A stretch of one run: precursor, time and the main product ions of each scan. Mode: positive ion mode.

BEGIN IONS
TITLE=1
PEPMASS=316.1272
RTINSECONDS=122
105.0337 39
106.0378 4
149.0599 100
150.0639 12
END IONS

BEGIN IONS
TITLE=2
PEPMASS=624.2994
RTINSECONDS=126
116.0712 3
235.1444 13
263.1402 13
265.1562 5
293.1500 5
378.2039 12
408.2141 5
477.9895 4
540.0074 10
558.0179 4
622.0302 100
END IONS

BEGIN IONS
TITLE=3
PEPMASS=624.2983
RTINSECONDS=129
116.0709 3
235.1447 16
263.1400 14
265.1551 6
283.1661 3
293.1502 5
378.2036 13
408.2141 4
477.9894 4
540.0076 11
558.0182 4
622.0303 100
END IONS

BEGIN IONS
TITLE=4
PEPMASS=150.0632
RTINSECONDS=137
77.0399 23
95.0503 27
105.0350 100
106.0447 6
END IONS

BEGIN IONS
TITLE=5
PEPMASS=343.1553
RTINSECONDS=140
84.0818 4
86.0982 11
105.0340 100
106.0367 9
110.0722 5
153.0573 7
154.0628 4
163.0761 90
164.0793 7
181.0487 10
185.0858 6
186.1102 5
201.1231 3
END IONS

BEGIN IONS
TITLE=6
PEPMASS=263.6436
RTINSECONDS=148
103.0532 6
110.0714 100
115.0546 23
116.0703 17
117.0582 12
120.0805 65
130.0654 33
132.0814 57
136.0869 6
142.0651 24
143.0730 5
144.0813 24
155.1181 5
156.0780 81
157.0829 5
158.0851 5
159.0930 49
160.0947 8
170.0613 56
181.1127 7
192.0748 5
227.1162 7
END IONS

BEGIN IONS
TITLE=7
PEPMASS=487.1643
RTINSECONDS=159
86.0977 4
209.0794 45
210.0831 6
301.0744 100
302.0779 17
303.0738 4
END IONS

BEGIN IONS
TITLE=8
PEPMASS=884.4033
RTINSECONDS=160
217.1192 100
218.1229 11
295.0928 10
309.1095 11
330.2050 13
331.2078 6
339.1204 23
375.1437 8
408.1790 8
422.1938 25
423.1969 6
452.2050 45
453.2081 13
470.2150 6
488.2242 9
638.3081 12
650.2769 11
668.3166 28
669.3182 12
866.3897 18
867.3951 9
884.4076 9
END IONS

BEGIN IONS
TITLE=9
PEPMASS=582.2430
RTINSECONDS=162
86.0975 5
136.0761 16
141.1017 4
145.0602 4
156.1030 6
165.0549 7
173.0570 6
182.0824 28
201.1244 100
202.1269 10
213.1230 7
229.1196 19
239.1035 13
243.0807 4
290.1151 10
336.1213 6
337.1075 7
344.1469 8
354.1303 10
END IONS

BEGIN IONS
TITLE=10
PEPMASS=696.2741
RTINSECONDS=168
86.0968 10
132.1021 8
141.1024 13
155.1177 7
181.0528 13
183.1132 17
185.0594 12
195.0291 11
200.1404 100
201.1402 14
228.1354 35
240.1037 6
247.1325 7
337.1064 12
338.0480 35
348.1268 7
450.1493 12
451.2034 6
469.1434 52
470.1464 14
565.1823 8
696.2644 15
END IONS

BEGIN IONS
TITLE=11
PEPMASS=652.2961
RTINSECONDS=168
86.0976 14
136.0763 82
143.1182 11
171.1138 10
200.1397 9
221.0939 10
228.1356 14
241.1194 14
278.1140 12
287.1007 9
336.1197 13
337.1066 100
338.1097 19
363.1311 10
404.1617 10
422.1691 22
432.1546 12
450.1651 35
535.2528 23
536.2565 9
563.2496 20
652.2966 12
END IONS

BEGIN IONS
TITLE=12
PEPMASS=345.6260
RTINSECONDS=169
70.0679 6
86.0971 12
92.0172 5
105.0340 100
106.0385 9
107.0485 8
129.1036 6
132.1007 10
138.0547 5
163.0756 92
164.0798 12
166.0868 6
180.1042 5
181.0496 15
200.1401 6
203.0648 7
205.0890 6
226.0863 5
241.0986 7
268.1016 7
287.1046 6
288.1173 11
END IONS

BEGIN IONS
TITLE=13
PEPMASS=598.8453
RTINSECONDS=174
86.0977 13
213.1244 18
227.1153 28
244.1406 12
249.1125 9
265.1456 10
281.1380 20
282.1378 11
283.1526 88
284.1547 21
337.1054 46
338.1078 14
341.1914 7
343.2153 13
357.1830 38
365.1392 17
387.1941 7
405.2094 6
461.2640 6
542.3044 14
542.8058 8
598.8450 100
END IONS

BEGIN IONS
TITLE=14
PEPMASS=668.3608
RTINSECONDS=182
86.0967 10
196.1338 23
199.1813 9
227.1770 9
230.1387 11
277.1920 48
278.1950 7
279.2068 9
305.1880 34
307.2028 23
309.1832 7
317.1870 9
325.2150 8
335.1987 17
373.1741 11
422.2676 100
423.2706 22
434.2674 23
435.2710 7
452.2778 43
453.2821 16
488.3000 8
END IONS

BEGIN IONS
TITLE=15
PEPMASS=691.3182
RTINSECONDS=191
86.0974 9
132.1021 5
136.0762 7
189.0872 8
201.1243 100
202.1279 10
213.1254 7
217.0824 17
229.1193 37
230.1217 5
231.0618 9
247.1304 21
286.1422 7
314.1000 4
330.1667 13
332.1115 35
333.1136 6
362.1583 5
421.2111 4
445.1935 9
463.2072 14
560.2209 8
END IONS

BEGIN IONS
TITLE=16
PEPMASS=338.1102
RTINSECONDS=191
84.0809 57
86.1009 38
101.0634 39
105.0346 49
110.0702 85
116.0704 39
120.0800 62
121.1035 36
130.0665 60
144.0799 73
149.0129 61
156.0810 88
157.0738 62
160.0757 90
167.0256 42
170.0655 54
183.0889 71
192.0760 45
263.0031 38
284.1713 35
319.1542 48
338.1061 100
END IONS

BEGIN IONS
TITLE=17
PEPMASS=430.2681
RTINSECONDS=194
86.0975 100
87.1006 10
115.0511 8
120.0823 7
130.0680 3
132.1024 29
143.1185 5
156.0475 4
157.1346 17
159.0954 5
171.1140 6
175.0918 4
185.1307 7
200.1394 15
203.0882 3
203.1419 24
228.1356 38
254.1523 3
267.0838 4
271.1788 6
285.1014 4
299.1726 8
END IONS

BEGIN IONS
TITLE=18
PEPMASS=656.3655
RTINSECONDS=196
86.0976 15
157.1348 6
183.1143 4
185.1289 5
200.1400 15
228.1358 67
229.1383 7
242.1527 4
245.1146 100
246.1175 11
271.1787 16
296.1994 7
299.1731 93
300.1758 13
313.2263 6
341.2199 4
358.1991 8
367.2372 10
384.2621 32
385.2657 7
412.2578 31
413.2610 8
END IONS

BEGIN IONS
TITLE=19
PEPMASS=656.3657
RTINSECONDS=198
70.0669 5
86.0976 17
157.1348 5
183.1145 6
185.1291 6
200.1413 14
228.1359 65
229.1377 8
242.1514 5
245.1144 100
246.1179 12
271.1774 15
296.1993 10
299.1730 84
300.1763 13
301.1576 5
313.2260 6
358.1983 7
367.2359 11
384.2626 24
385.2629 9
412.2589 26
END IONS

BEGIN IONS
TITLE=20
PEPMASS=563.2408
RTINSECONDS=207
227.0603 3
245.0714 11
247.0950 12
263.0819 21
267.1569 3
285.1307 4
301.0988 34
302.1004 7
305.1362 4
319.1085 100
320.1121 12
321.1201 4
337.1099 6
349.2199 4
563.2376 6
END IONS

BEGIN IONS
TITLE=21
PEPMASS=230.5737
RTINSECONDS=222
77.0402 7
95.0501 12
105.0350 100
106.0377 8
149.0611 47
150.0647 7
160.9930 17
163.0284 6
179.0034 34
181.0401 3
197.0139 55
198.0165 6
215.0244 83
216.0273 6
END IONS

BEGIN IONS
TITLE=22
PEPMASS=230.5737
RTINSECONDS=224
77.0404 7
95.0507 10
105.0349 100
106.0383 9
145.0176 3
149.0612 47
150.0653 6
160.9922 13
163.0282 7
179.0031 35
180.0067 3
197.0137 49
198.0177 5
215.0243 78
216.0269 5
END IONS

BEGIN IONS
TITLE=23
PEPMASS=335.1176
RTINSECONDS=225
95.0502 5
105.0346 100
106.0375 8
130.0653 10
145.0179 9
149.0604 29
150.0632 8
160.9928 9
163.0288 18
179.0033 24
181.0396 15
197.0141 46
207.0562 14
215.0241 64
216.0265 5
225.0664 9
230.0726 88
233.0343 5
249.0444 6
267.0558 35
285.0667 53
286.0713 7
END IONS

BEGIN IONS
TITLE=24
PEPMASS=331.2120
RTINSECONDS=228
105.0344 27
149.0610 100
150.0648 10
160.0766 12
202.0873 23
203.0905 4
255.1147 9
294.2443 4
331.2115 42
END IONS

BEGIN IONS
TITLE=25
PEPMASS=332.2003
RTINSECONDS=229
105.0341 28
109.1021 4
132.0811 3
149.0611 100
150.0637 11
159.0934 6
160.0766 23
202.0880 44
203.0910 7
219.1136 6
255.1154 3
294.2468 3
END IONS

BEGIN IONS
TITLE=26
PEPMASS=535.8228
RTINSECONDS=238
89.0613 53
105.0370 10
124.0822 10
133.0865 100
144.0804 20
147.1161 10
159.0973 10
166.0948 23
177.1151 43
188.1078 10
221.1390 19
229.0999 10
249.1546 10
277.1027 15
295.1539 11
297.1324 14
311.1464 12
323.1483 13
336.2426 17
337.1047 24
349.1856 10
533.3093 14
END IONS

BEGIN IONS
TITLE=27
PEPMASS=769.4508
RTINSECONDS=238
86.0979 7
199.1092 11
200.1411 9
227.1042 25
228.1363 40
229.1376 4
243.1350 4
261.1475 4
271.1779 12
296.1999 5
299.1738 69
300.1762 10
340.1868 4
358.2004 100
359.2029 19
367.2381 9
384.2633 28
385.2671 7
412.2587 22
413.2613 6
471.2829 9
769.4517 9
END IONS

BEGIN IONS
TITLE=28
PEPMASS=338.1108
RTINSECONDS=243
81.0715 21
105.0335 28
107.0431 16
111.0799 28
123.0500 27
163.0730 18
165.0915 17
180.1009 22
189.0998 19
209.1353 18
215.0232 54
247.0907 24
336.1901 20
338.1107 100
END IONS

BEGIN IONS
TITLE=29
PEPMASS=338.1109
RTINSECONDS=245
107.0506 22
121.0658 20
130.0668 61
131.0581 20
149.0164 20
176.0728 61
215.0260 22
219.0177 19
335.1885 27
336.1952 47
338.1096 100
END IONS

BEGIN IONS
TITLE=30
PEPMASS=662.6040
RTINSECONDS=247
86.0987 6
107.0504 8
129.1040 25
159.0934 30
159.1139 29
160.0979 6
181.0511 100
182.0563 10
186.1251 7
187.1119 8
199.0593 5
262.1405 7
316.1183 4
319.1631 9
325.0951 4
337.1063 9
343.1037 4
349.2007 14
351.1853 4
351.2155 11
615.2733 4
662.6067 4
END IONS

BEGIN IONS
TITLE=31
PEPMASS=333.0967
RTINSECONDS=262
105.0341 26
149.0603 100
150.0646 12
209.1158 4
231.0563 7
259.0885 5
277.0985 9
END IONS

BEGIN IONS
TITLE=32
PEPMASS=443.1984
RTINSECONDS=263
159.0929 5
165.0942 5
213.0446 6
225.1104 5
227.0563 4
231.0548 5
233.0810 16
234.0839 4
241.0765 8
241.1057 5
245.0706 16
249.0646 5
259.0870 37
260.0903 4
277.0976 100
278.0974 12
301.1761 4
309.0867 9
319.1925 6
369.2450 4
441.2390 7
443.2040 6
END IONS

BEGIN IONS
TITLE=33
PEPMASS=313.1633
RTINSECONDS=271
105.0342 38
149.0603 100
150.0634 6
155.1438 8
212.2015 59
213.2042 4
313.1645 11
END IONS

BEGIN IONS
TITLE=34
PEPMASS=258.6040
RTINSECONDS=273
77.0400 3
95.0488 5
105.0343 100
106.0373 8
160.9921 10
163.0761 34
164.0793 5
179.0025 27
191.0610 3
197.0129 41
198.0160 5
211.0272 4
215.0238 63
216.0260 5
233.0333 4
END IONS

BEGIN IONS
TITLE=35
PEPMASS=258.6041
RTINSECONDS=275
95.0501 5
105.0343 100
106.0376 9
123.0807 3
131.0023 3
133.1018 3
153.1282 4
160.9910 11
163.0757 38
167.1076 3
179.0032 19
191.0594 3
197.0129 40
198.0170 4
215.0237 39
216.0298 4
229.0360 4
233.0345 4
END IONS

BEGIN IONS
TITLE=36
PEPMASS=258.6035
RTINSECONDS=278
95.0487 3
105.0341 71
106.0373 7
112.9922 3
115.0067 3
131.0017 3
160.9916 19
163.0753 23
164.0787 4
179.0022 36
180.0060 4
191.0587 6
197.0130 69
198.0156 5
209.0722 4
215.0232 100
216.0256 11
233.0337 7
END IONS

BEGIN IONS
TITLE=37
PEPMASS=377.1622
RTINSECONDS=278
105.0333 25
145.0699 10
160.9912 10
163.0756 8
173.0492 4
179.0014 24
191.0584 11
197.0125 45
197.0835 22
206.0882 14
209.0680 11
215.0230 66
216.0275 5
233.0321 4
255.0561 4
258.1023 100
259.1049 6
277.0741 9
295.0855 50
296.0893 7
313.0970 30
314.0977 4
END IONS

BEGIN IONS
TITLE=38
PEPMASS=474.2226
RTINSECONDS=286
125.0469 13
138.0553 5
149.0594 4
168.0658 14
175.1111 5
179.0814 6
194.1172 84
195.1191 8
225.0863 11
233.0766 11
235.1413 9
253.1541 12
261.1109 23
262.1141 5
263.0822 12
281.0928 9
281.1493 100
282.1513 16
291.1343 58
292.1370 11
308.1607 6
309.1429 7
END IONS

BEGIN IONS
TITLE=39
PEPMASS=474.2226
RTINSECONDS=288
168.0644 3
194.1179 12
227.0587 9
233.0774 4
235.1352 3
245.0706 26
255.0891 13
259.0943 23
261.1089 41
263.0800 17
264.0840 3
273.1009 47
274.1035 6
281.1484 13
291.1114 100
292.1153 15
293.1203 4
299.1385 3
301.0957 4
471.1933 6
471.2284 8
472.2327 4
END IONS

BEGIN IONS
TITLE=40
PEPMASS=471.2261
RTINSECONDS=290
227.0580 7
245.0694 18
255.0901 10
263.0804 10
273.1008 46
274.1046 6
291.1111 100
292.1148 12
471.2252 8
END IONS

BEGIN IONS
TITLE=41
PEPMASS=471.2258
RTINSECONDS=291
145.1004 4
175.1094 4
227.0619 4
227.1233 6
233.0784 12
245.0694 15
255.0898 7
259.0934 10
261.1088 43
262.1086 6
263.0781 14
273.0681 4
273.0997 37
291.1094 100
292.1138 10
299.1394 9
301.0956 5
371.2585 6
415.3136 4
468.2646 4
469.2409 7
471.2271 10
END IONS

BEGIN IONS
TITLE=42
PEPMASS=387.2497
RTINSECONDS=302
79.0538 7
85.0283 100
86.0309 9
91.0546 8
93.0705 13
107.0860 9
121.0642 15
121.1000 13
125.0986 8
135.0798 7
137.0930 8
144.1002 24
145.0494 19
145.1017 11
149.0588 8
163.1476 20
164.1497 9
209.1315 8
211.1451 7
227.1369 7
384.2732 48
385.2747 42
END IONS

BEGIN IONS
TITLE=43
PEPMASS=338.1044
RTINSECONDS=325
81.0676 20
85.0279 100
105.0326 22
105.0694 20
119.0844 35
121.1007 18
122.0992 19
149.0588 57
169.0146 22
215.0182 21
261.0991 24
336.2224 31
338.1042 90
END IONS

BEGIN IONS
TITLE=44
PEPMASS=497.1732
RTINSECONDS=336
129.0691 4
159.1157 3
165.0905 4
227.1213 4
233.0794 7
261.1037 17
262.1083 3
277.0681 4
283.1657 3
381.0915 7
495.2905 6
497.1725 100
END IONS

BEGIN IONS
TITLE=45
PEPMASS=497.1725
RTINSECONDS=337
79.0555 2
133.0825 2
137.0963 1
145.0980 2
149.0563 2
194.1147 12
197.0114 2
215.0188 2
233.0745 10
259.0872 2
261.1066 8
262.1101 2
277.0687 2
285.0616 2
299.1329 2
305.0949 3
381.0889 12
382.0832 3
494.2779 2
494.3101 2
495.2957 2
497.1712 100
END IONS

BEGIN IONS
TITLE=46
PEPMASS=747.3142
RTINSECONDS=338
241.1305 12
253.1566 5
299.1346 35
300.1378 10
313.1767 4
443.1747 18
444.1749 4
461.0983 4
461.1872 100
462.1885 30
463.1909 5
493.2356 4
END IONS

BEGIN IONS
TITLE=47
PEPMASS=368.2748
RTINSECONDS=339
81.0693 5
85.0279 100
86.0317 5
95.0850 5
109.0993 5
119.0838 4
123.1153 5
133.0992 7
144.0998 19
147.1156 4
157.0479 4
163.1452 3
189.1615 9
207.1722 4
309.2004 3
368.2751 55
END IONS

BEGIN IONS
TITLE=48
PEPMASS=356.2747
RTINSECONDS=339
83.0841 4
85.0274 100
86.0300 5
95.0839 4
105.0328 26
105.0695 5
107.0846 7
109.0998 6
111.1124 4
121.0268 10
121.1006 6
131.0918 4
144.1011 21
147.0412 10
149.0589 14
157.0511 5
163.0725 14
167.0191 4
179.0661 7
192.0742 4
297.2015 12
356.2745 51
END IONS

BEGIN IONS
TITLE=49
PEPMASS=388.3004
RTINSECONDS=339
81.0703 6
85.0277 89
86.0307 7
95.0838 18
97.0993 6
103.0362 5
105.0315 6
105.0697 5
109.1012 12
123.1137 5
133.0982 5
144.0991 13
145.0498 18
145.1047 6
149.0574 6
183.1704 7
209.1876 5
215.0259 6
265.1219 6
311.2170 7
386.2890 15
388.3018 100
END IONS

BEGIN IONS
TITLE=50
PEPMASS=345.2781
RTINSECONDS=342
85.0278 100
86.0313 5
105.0322 6
144.1001 15
163.0739 4
183.1723 6
285.2033 14
345.2787 9
END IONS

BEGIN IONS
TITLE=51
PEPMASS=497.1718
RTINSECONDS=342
125.0931 1
129.0497 5
133.0862 1
149.0567 1
157.0810 1
161.1311 1
163.0731 1
194.1170 1
233.0752 19
234.0790 3
261.1049 3
277.0652 14
278.0647 2
375.1350 2
381.0898 20
382.0916 5
495.2850 1
497.1723 100
END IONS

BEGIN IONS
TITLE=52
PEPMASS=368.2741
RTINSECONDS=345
85.0279 73
86.0296 6
95.0859 6
107.0850 5
109.1007 10
121.1013 5
134.9821 20
144.0985 15
147.1168 5
149.0562 4
152.9924 87
153.9939 6
162.9778 37
163.1442 5
165.1621 7
180.9875 100
189.1587 5
198.9984 12
237.0456 5
309.2047 5
366.1360 8
368.2748 50
END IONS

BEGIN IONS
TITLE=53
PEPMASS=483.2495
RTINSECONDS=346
125.0943 16
153.0896 7
161.1266 3
171.0794 4
189.1101 7
194.0757 4
197.0102 4
211.0925 10
237.1061 3
239.1240 25
245.1321 4
259.1682 3
267.1162 10
285.0585 5
287.1314 4
295.1489 18
299.1386 5
391.1690 4
407.0519 8
481.2415 8
481.2815 8
483.2502 100
END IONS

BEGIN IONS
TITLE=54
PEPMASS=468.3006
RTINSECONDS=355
86.0953 5
104.1057 23
124.9980 7
184.0703 100
185.0739 5
285.2371 5
450.2925 4
468.3001 15
END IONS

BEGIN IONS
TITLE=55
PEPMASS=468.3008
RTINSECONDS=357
104.1052 19
184.0701 100
185.0700 6
261.1075 5
285.2393 4
450.2876 3
468.2986 10
END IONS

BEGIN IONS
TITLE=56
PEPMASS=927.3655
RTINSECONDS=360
369.1870 5
469.0400 9
617.3310 3
619.2146 100
620.2168 6
637.2227 11
665.2827 8
807.3286 3
867.3492 10
868.3543 4
927.3660 33
END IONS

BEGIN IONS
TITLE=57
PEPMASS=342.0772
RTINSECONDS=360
77.0387 3
95.0488 7
105.0322 100
106.0357 8
149.0573 63
150.0605 6
150.9819 21
163.0723 6
168.9922 10
176.9967 5
194.9709 4
195.0073 10
212.9805 18
220.9858 3
230.9905 6
238.9962 20
257.0065 3
265.0107 5
283.0218 23
END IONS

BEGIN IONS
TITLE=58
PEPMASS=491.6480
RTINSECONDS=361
105.0321 40
106.0352 3
149.0574 63
150.0607 6
178.9987 4
197.0092 7
215.0187 11
267.0493 6
285.0603 9
334.0913 100
335.0939 13
345.0600 4
371.0742 13
389.0846 9
475.0991 30
476.1024 8
END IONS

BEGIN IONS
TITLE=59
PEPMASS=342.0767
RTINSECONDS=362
77.0381 4
95.0478 7
105.0321 100
106.0357 8
149.0572 67
150.0604 6
150.9816 19
163.0729 5
168.9918 9
176.9973 4
194.9708 6
195.0069 11
212.9811 19
220.9871 3
230.9907 5
238.9959 20
257.0076 3
265.0098 5
283.0211 21
END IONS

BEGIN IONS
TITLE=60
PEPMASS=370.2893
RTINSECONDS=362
85.0274 100
86.0308 3
97.0637 4
105.0318 8
121.0993 6
135.1151 6
144.0998 21
149.0577 26
191.1752 8
209.1866 5
311.2169 17
370.2896 66
END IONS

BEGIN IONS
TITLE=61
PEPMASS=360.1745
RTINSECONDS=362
105.0322 34
149.0573 100
150.0614 12
END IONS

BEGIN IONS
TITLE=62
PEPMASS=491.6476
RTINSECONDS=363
105.0319 41
106.0351 3
149.0572 64
150.0605 7
178.9987 4
197.0087 8
215.0192 11
267.0496 7
285.0596 10
334.0909 100
335.0939 12
345.0592 3
371.0740 13
389.0845 10
475.0984 30
476.1018 8
END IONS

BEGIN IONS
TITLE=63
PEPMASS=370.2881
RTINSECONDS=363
85.0277 100
86.0324 5
95.0837 4
97.0643 5
105.0330 8
107.0825 4
109.1004 5
121.0981 6
135.1147 6
144.0997 15
149.0563 26
191.1779 7
209.1848 4
311.2157 11
312.2233 3
370.2883 46
END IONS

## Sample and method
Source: Homo sapiens
Acquired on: maXis
Preparation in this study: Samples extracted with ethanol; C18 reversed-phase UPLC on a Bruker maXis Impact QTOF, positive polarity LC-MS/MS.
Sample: method: C18 RP-UPLC maXis Impact positive mode; clinical group: healthy late preterm infant; material: feces
